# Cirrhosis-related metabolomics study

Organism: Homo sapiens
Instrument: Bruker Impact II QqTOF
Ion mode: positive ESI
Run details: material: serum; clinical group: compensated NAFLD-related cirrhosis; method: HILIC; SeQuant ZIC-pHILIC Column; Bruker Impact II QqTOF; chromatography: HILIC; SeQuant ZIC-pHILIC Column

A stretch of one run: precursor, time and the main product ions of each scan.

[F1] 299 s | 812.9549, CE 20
[87.044, 31] [87.081, 31] [89.059, 100] [103.076, 57] [131.107, 28] [133.086, 72] [147.101, 32] [177.111, 42]
[191.127, 30] [205.142, 31] [301.120, 26] [496.342, 46]

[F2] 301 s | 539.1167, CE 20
[539.113, 100]

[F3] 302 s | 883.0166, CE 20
[89.059, 84] [103.076, 51] [133.086, 100] [147.101, 71] [432.310, 48] [496.339, 40] [603.537, 83] [604.541, 58]
[605.548, 51]

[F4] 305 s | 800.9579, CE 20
[73.065, 16] [85.066, 16] [87.081, 18] [89.059, 100] [101.060, 37] [101.096, 19] [103.076, 49] [117.091, 20]
[129.091, 18] [133.087, 68] [145.123, 16] [147.101, 45] [177.109, 25] [191.128, 24] [205.143, 16] [301.118, 16]
[351.153, 16]

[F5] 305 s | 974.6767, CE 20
[414.301, 11] [432.314, 19] [450.321, 32] [496.337, 13] [520.339, 15] [521.345, 17] [522.356, 65] [523.359, 23]
[524.371, 100] [525.378, 28] [899.630, 10]

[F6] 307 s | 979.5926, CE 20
[414.301, 35] [432.311, 60] [433.315, 18] [450.321, 100] [451.323, 43] [520.339, 14] [899.631, 33] [900.632, 21]
[979.592, 45]

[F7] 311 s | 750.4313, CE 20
[87.044, 4] [89.060, 18] [101.060, 3] [101.095, 3] [103.076, 7] [115.111, 3] [117.091, 3] [129.092, 3]
[133.086, 12] [145.122, 3] [147.101, 7] [161.116, 3] [177.112, 5] [191.127, 4] [203.164, 3] [205.144, 3]
[255.112, 3] [299.140, 10] [301.118, 100] [302.121, 20] [303.126, 4] [750.434, 13]

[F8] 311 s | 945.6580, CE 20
[89.060, 2] [133.084, 1] [147.102, 2] [450.321, 3] [451.325, 1] [494.322, 3] [495.327, 2] [496.340, 100]
[497.342, 26] [498.349, 5] [945.656, 2]

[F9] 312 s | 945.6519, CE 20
[89.060, 2] [103.077, 1] [133.086, 2] [432.307, 1] [450.323, 3] [494.323, 4] [495.328, 1] [496.340, 100]
[497.344, 28] [498.349, 5] [499.351, 1] [945.657, 2]

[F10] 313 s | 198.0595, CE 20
[105.034, 100]

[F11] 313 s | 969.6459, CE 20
[103.075, 3] [133.086, 2] [450.322, 4] [518.326, 3] [520.339, 100] [521.345, 31] [522.356, 55] [523.360, 13]
[524.372, 36] [525.375, 6] [969.654, 3]

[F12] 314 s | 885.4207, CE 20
[73.065, 21] [87.081, 33] [89.060, 100] [103.076, 47] [117.091, 20] [129.090, 20] [133.086, 69] [147.101, 32]
[159.136, 26] [177.110, 28] [191.126, 31] [205.144, 20] [450.323, 47]

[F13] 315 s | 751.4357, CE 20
[85.065, 2] [87.044, 3] [87.081, 2] [89.060, 16] [101.060, 2] [101.096, 2] [103.076, 7] [117.091, 3]
[131.107, 2] [133.086, 10] [145.120, 2] [147.101, 7] [159.137, 2] [177.112, 4] [191.127, 6] [205.142, 2]
[255.115, 2] [299.138, 6] [301.118, 100] [302.122, 20] [303.124, 3] [751.437, 7]

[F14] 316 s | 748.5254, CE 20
[87.044, 2] [87.081, 2] [89.060, 13] [101.060, 2] [101.097, 3] [103.076, 9] [115.112, 2] [117.092, 2]
[131.107, 2] [133.086, 11] [147.101, 5] [161.116, 2] [177.113, 4] [191.128, 3] [205.145, 2] [255.112, 2]
[299.140, 14] [300.144, 3] [301.118, 100] [302.121, 17] [303.129, 3] [748.524, 2]

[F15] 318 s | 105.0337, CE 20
[77.039, 100]

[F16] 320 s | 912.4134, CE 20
[87.080, 5] [89.060, 13] [101.059, 5] [103.075, 11] [133.086, 12] [145.122, 8] [147.102, 8] [414.298, 8]
[432.311, 34] [433.315, 9] [448.306, 6] [450.322, 100] [451.326, 16] [465.187, 10] [466.193, 6] [466.315, 8]
[467.349, 38] [468.355, 5] [899.634, 68] [900.639, 24]

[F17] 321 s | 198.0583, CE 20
[105.033, 100] [180.048, 97]

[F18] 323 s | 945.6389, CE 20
[89.061, 2] [103.075, 2] [133.086, 4] [147.101, 1] [450.323, 2] [494.326, 4] [496.341, 100] [497.344, 29]
[498.349, 5] [945.653, 3]

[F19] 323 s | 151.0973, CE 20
[136.074, 100]

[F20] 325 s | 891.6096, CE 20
[87.081, 20] [89.060, 100] [101.060, 23] [103.076, 54] [115.112, 20] [117.091, 27] [129.091, 21] [131.105, 22]
[133.086, 98] [145.121, 28] [147.101, 36] [159.138, 29] [177.112, 50] [191.129, 43] [432.311, 21] [450.320, 26]

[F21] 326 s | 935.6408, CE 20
[87.081, 28] [89.060, 100] [101.060, 27] [101.096, 31] [103.077, 28] [115.111, 25] [133.086, 78] [145.122, 28]
[147.101, 32] [177.111, 32] [450.321, 29] [484.366, 26]

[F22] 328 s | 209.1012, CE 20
[87.043, 100]

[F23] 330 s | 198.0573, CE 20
[180.047, 100] [181.053, 58] [198.058, 75]

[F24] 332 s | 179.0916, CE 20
[105.034, 100]

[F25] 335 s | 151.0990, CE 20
[106.065, 26] [108.081, 31] [121.089, 24] [122.095, 35] [136.076, 100] [151.098, 25]

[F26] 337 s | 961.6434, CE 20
[494.325, 4] [495.326, 1] [496.340, 100] [497.344, 29] [498.347, 6] [961.647, 10]

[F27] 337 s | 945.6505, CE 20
[133.085, 2] [147.101, 2] [430.293, 2] [448.304, 3] [466.317, 43] [467.320, 11] [478.294, 2] [480.346, 3]
[482.324, 4] [482.362, 2] [483.342, 21] [484.347, 5] [494.326, 4] [495.330, 2] [496.340, 100] [497.343, 24]
[498.347, 5] [520.339, 2] [931.625, 36] [932.628, 16] [933.634, 4] [945.649, 3]

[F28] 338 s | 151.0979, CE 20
[108.081, 40] [110.059, 30] [121.088, 34] [136.076, 100]

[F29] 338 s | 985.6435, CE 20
[496.340, 1] [518.327, 2] [520.341, 100] [521.344, 31] [522.355, 52] [523.358, 14] [524.370, 33] [525.375, 6]
[985.652, 10]

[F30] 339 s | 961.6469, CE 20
[494.326, 5] [495.331, 1] [496.340, 100] [497.344, 28] [498.347, 5] [961.651, 12]
